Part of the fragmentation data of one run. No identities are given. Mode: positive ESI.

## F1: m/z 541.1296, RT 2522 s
Tall [>30%]: m/z 541.1216
Short [<5%]: m/z 158.9675; 356.0685; 357.0668; 538.3945

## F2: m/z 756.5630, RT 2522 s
Tall [>30%]: m/z 146.9822; 184.0741; 361.2734; 392.2903; 573.4870; 697.4780
Medium [5-30%]: m/z 362.2742; 364.3052; 574.4888; 698.4848

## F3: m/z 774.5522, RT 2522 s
Tall [>30%]: m/z 164.0086; 184.0734
Medium [5-30%]: m/z 185.0785; 226.9500; 362.9279; 385.2704; 387.2949; 430.9101; 731.4856
Short [<5%]: m/z 390.2598

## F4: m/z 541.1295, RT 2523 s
Tall [>30%]: m/z 541.1225
Short [<5%]: m/z 147.0636; 149.0559; 200.9501; 273.0912; 299.0605; 301.0663; 519.3255; 538.4073; 539.3525

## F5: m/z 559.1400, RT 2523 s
Tall [>30%]: m/z 559.1320
Medium [5-30%]: m/z 287.1930
Short [<5%]: m/z 197.0853; 221.1449; 264.2698; 301.0736; 373.9696; 395.2169; 551.5014; 557.1534

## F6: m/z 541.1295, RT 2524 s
Tall [>30%]: m/z 197.9736; 299.0618; 502.6876; 530.1869; 538.3962; 539.5299

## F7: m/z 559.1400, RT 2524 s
Tall [>30%]: m/z 559.1320
Medium [5-30%]: m/z 557.1690
Short [<5%]: m/z 101.0584; 104.1064; 158.9604; 226.9505; 308.3358; 355.1837; 544.2181; 556.4254

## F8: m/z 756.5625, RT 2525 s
Tall [>30%]: m/z 146.9809; 164.0097; 184.0740; 361.2722; 697.4775; 756.5541
Medium [5-30%]: m/z 226.9491; 362.2755; 573.4866; 574.4819

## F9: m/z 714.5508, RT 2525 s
Tall [>30%]: m/z 146.9823; 184.0726; 509.4923; 655.4695; 656.4719; 714.5411
Medium [5-30%]: m/z 226.9498; 423.1809; 510.5063; 531.4721

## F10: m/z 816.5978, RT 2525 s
Tall [>30%]: m/z 184.0732
Medium [5-30%]: m/z 146.9827; 185.0764; 226.9533; 756.5256; 757.5172; 816.5963
Short [<5%]: m/z 121.1034; 148.9848; 294.9358

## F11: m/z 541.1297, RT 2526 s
Tall [>30%]: m/z 223.0881; 281.0493; 301.0580; 328.9629; 417.0298; 433.2087; 465.2758; 512.1633; 538.3924; 539.3439

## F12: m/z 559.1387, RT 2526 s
Tall [>30%]: m/z 146.9811; 158.9648; 159.9665; 268.0511; 287.1954; 315.1805; 352.2256; 510.8009; 557.1057; 557.1762

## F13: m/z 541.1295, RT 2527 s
Tall [>30%]: m/z 151.0399; 184.0692; 301.0549; 337.0500; 408.8009; 463.7723; 482.5141; 518.3782; 535.3079; 539.3784

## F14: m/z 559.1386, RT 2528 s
Tall [>30%]: m/z 559.1306
Medium [5-30%]: m/z 184.0746; 284.2584; 287.0092; 302.1460; 500.3277; 556.5626
Short [<5%]: m/z 109.1050; 227.0373; 303.2113

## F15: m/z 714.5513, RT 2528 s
Tall [>30%]: m/z 146.9809; 184.0736; 509.4957; 655.4612; 714.5468
Medium [5-30%]: m/z 225.2583; 226.9537; 510.4949; 575.4978; 656.4747

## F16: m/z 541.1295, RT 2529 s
Tall [>30%]: m/z 141.0842; 159.9667; 190.0073; 300.0627; 301.0583; 417.0302; 496.3023; 513.0236; 538.3963; 539.3787

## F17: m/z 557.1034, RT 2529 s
Tall [>30%]: m/z 158.9637; 287.1988; 291.1952; 313.1746; 314.1864; 351.2327; 352.2321; 355.0712; 554.3944; 554.8907

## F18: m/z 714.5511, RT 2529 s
Tall [>30%]: m/z 146.9826; 184.0739; 509.4955; 655.4697
Medium [5-30%]: m/z 226.9505; 362.9176; 510.4952; 531.4696; 656.4778; 657.4584

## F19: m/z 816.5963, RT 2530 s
Tall [>30%]: m/z 184.0737
Medium [5-30%]: m/z 146.9813; 185.0776; 186.0723; 226.9532; 423.1692; 430.9152; 757.5106; 758.4984; 816.6036

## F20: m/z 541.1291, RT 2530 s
Tall [>30%]: m/z 135.0043; 158.9660; 223.2607; 282.0472; 357.0785; 417.0357; 419.0265; 474.8154; 486.3564; 538.3933

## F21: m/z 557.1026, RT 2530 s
Tall [>30%]: m/z 221.0826; 225.0394; 226.9554; 288.1905; 313.1798; 315.1881; 351.2314; 359.3211; 421.3371; 555.3758

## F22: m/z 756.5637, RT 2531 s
Tall [>30%]: m/z 146.9824; 164.0083; 184.0731; 361.2758; 362.2781; 573.4954; 697.4797
Medium [5-30%]: m/z 363.2784; 392.2943; 551.5106

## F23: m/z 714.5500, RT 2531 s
Tall [>30%]: m/z 146.9820; 184.0742; 226.9518; 337.2802; 509.4918; 655.4666; 714.5450
Medium [5-30%]: m/z 362.9167; 510.4909; 656.4723

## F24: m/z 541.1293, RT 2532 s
Tall [>30%]: m/z 105.0340; 150.0885; 158.9625; 222.0888; 283.0563; 299.0671; 301.0655; 537.3892; 538.3915; 539.3781

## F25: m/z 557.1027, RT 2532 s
Tall [>30%]: m/z 158.9625; 351.2218; 555.4042
Medium [5-30%]: m/z 171.0998; 226.9508; 290.7612; 313.1818; 315.1844; 351.2792; 372.3330

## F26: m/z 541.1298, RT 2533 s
Tall [>30%]: m/z 135.0018; 269.9881; 282.0569; 301.0567; 313.1861; 374.0380; 379.4482; 537.3900; 538.4053; 539.3895

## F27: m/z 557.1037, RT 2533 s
Tall [>30%]: m/z 158.9653; 226.9552; 351.2276
Medium [5-30%]: m/z 95.0873; 225.0394; 284.9592; 313.1831; 315.1761; 352.2309; 354.9023

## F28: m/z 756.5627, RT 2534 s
Tall [>30%]: m/z 146.9823; 184.0725; 361.2712; 362.2784; 697.4747
Medium [5-30%]: m/z 307.3039; 363.2862; 392.2937; 573.4890; 698.4879

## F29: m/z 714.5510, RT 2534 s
Tall [>30%]: m/z 146.9837; 184.0725; 509.4887; 655.4699
Medium [5-30%]: m/z 164.0126; 531.4948; 656.4676; 657.4712; 711.1661; 714.5447

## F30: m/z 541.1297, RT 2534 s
Tall [>30%]: m/z 105.9795; 136.0828; 221.1799; 295.1883; 401.2188; 457.5251; 524.7255; 526.4940; 538.3873; 539.3489

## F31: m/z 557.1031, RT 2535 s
Tall [>30%]: m/z 127.0154; 158.9650; 216.9251; 226.9557; 313.2108; 314.1880; 351.2244; 352.2259; 535.6619; 555.3817

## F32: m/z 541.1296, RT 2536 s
Tall [>30%]: m/z 129.9903; 149.0445; 250.1807; 266.9782; 283.0442; 299.0633; 301.0599; 418.0377; 537.3997; 538.4001

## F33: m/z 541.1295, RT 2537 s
Tall [>30%]: m/z 129.9879; 147.0695; 200.9613; 226.9471; 300.0515; 436.7123; 464.4184; 519.2243; 538.4150; 539.3518

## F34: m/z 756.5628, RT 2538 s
Tall [>30%]: m/z 146.9801; 184.0725; 697.4824
Medium [5-30%]: m/z 164.0060; 226.9519; 361.2741; 362.2757; 392.2941; 573.4810; 698.4841

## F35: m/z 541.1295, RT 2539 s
Tall [>30%]: m/z 129.9882; 151.0616; 212.8446; 267.1271; 267.1824; 281.0510; 537.5953; 539.3048; 539.3550; 539.3933

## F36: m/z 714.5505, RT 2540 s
Tall [>30%]: m/z 184.0724; 655.4645
Medium [5-30%]: m/z 146.9828; 164.0037; 509.4923; 531.4796; 656.4622; 657.4722; 712.1494; 714.5419

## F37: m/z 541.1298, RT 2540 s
Tall [>30%]: m/z 134.9947; 148.0637; 149.0573; 226.9450; 299.0612; 300.0720; 337.1515; 538.3924; 539.3500; 539.4020

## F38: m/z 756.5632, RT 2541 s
Tall [>30%]: m/z 146.9821; 184.0730; 226.9500; 361.2742
Medium [5-30%]: m/z 119.0878; 362.2795; 392.2883; 551.4987; 573.4891; 697.4758

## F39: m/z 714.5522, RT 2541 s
Tall [>30%]: m/z 184.0725; 509.4950; 655.4632
Medium [5-30%]: m/z 146.9831; 183.2147; 185.0771; 226.9509; 339.2868; 656.4662; 712.1320

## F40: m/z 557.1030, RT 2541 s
Tall [>30%]: m/z 226.9491; 231.1322; 283.2531; 286.9996; 298.3044; 311.2991; 314.1840; 315.1887; 351.2263; 458.3370

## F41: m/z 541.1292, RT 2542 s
Tall [>30%]: m/z 123.0450; 200.9494; 221.0822; 226.9523; 270.9765; 286.0138; 301.0431; 359.0717; 497.2926; 539.3527

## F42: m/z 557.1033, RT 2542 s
Tall [>30%]: m/z 158.9705; 284.9892; 313.1784; 314.1855; 315.1759; 316.1943; 343.2168; 395.3541; 513.2346; 555.3772

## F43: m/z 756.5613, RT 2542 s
Tall [>30%]: m/z 146.9814; 184.0731; 226.9523; 361.2700; 573.4855
Medium [5-30%]: m/z 307.3028; 362.2776; 363.2841; 551.4880; 697.4800

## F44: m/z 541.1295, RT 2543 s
Tall [>30%]: m/z 541.1233
Short [<5%]: m/z 141.9428; 149.0505; 172.9748; 197.9764; 250.1817; 447.2080; 538.3069; 538.3928; 539.3652

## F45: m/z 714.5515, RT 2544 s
Tall [>30%]: m/z 146.9818; 184.0741; 655.4688
Medium [5-30%]: m/z 164.0080; 226.9517; 242.9458; 509.4937; 510.5001; 531.4704; 656.4675

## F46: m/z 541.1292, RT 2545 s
Tall [>30%]: m/z 541.1212
Medium [5-30%]: m/z 539.3511
Short [<5%]: m/z 129.9850; 149.0435; 226.9474; 255.2465; 273.1762; 400.1922; 497.3056; 539.4281

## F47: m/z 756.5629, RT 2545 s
Tall [>30%]: m/z 146.9812; 184.0724; 361.2734; 362.2768; 573.4899; 697.4842
Medium [5-30%]: m/z 203.1789; 392.2893; 551.5075; 698.4835

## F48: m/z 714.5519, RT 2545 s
Tall [>30%]: m/z 146.9800; 184.0733; 655.4677
Medium [5-30%]: m/z 141.1616; 185.0793; 226.9511; 265.9601; 509.4952; 656.4702; 712.1398

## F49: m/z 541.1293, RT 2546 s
Tall [>30%]: m/z 129.9903; 135.0042; 158.9624; 193.0807; 226.9542; 250.1722; 491.3892; 529.2988; 539.1832; 539.3560

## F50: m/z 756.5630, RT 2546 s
Tall [>30%]: m/z 146.9831; 184.0737; 573.4855
Medium [5-30%]: m/z 226.9540; 361.2728; 362.2744; 392.2913; 551.5128; 574.5004; 697.4874

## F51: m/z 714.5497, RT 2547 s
Tall [>30%]: m/z 184.0739; 655.4677; 714.5399
Medium [5-30%]: m/z 146.9802; 226.9524; 243.9427; 509.4887; 510.4937; 531.4820; 656.4713

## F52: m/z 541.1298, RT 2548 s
Tall [>30%]: m/z 192.1344; 200.9527; 254.2501; 335.2021; 472.4355; 475.2486; 498.2974; 537.3846; 538.4005; 539.3540

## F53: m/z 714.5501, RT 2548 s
Tall [>30%]: m/z 146.9813; 184.0734; 655.4657; 714.5414
Medium [5-30%]: m/z 125.0047; 226.9527; 339.2803; 509.4947; 656.4782; 657.4827

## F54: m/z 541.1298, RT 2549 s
Tall [>30%]: m/z 158.9624; 160.9689; 176.9825; 197.9734; 226.9511; 249.1716; 338.9504; 510.3609; 539.0999; 539.3608

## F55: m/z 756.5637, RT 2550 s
Tall [>30%]: m/z 146.9828; 184.0736; 361.2673
Medium [5-30%]: m/z 226.9519; 362.2823; 551.5051; 573.4839; 574.4896; 697.4723; 698.4725

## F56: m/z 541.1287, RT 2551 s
Tall [>30%]: m/z 91.0521; 146.9942; 158.9649; 206.1604; 221.1714; 250.1783; 256.2670; 360.0371; 367.3128; 405.2990

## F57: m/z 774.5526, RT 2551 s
Tall [>30%]: m/z 184.0735
Medium [5-30%]: m/z 164.0068; 185.0755; 226.9497; 361.2766; 362.9275; 385.2701; 463.2213; 731.5046; 774.5485

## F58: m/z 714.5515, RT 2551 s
Tall [>30%]: m/z 146.9826; 184.0735; 655.4702; 714.5427
Medium [5-30%]: m/z 226.9533; 242.9272; 509.4933; 531.4796; 647.5676; 656.4649

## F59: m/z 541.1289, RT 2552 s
Tall [>30%]: m/z 541.1209
Medium [5-30%]: m/z 538.4026
Short [<5%]: m/z 149.0430; 153.0920; 164.1056; 226.9459; 238.9629; 240.0983; 245.1491; 270.9823

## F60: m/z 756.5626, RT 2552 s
Tall [>30%]: m/z 146.9817; 184.0730; 361.2749; 697.4822
Medium [5-30%]: m/z 226.9543; 308.3033; 362.2764; 363.2796; 573.4895; 698.4811

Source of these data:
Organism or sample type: Homo sapiens
Acquired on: maXis
Clinical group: cystic fibrosis
Method: maXis instrument, HPLC
Material: sputum
Title: CF sputum HPLC CF v non-CF maxis
MassIVE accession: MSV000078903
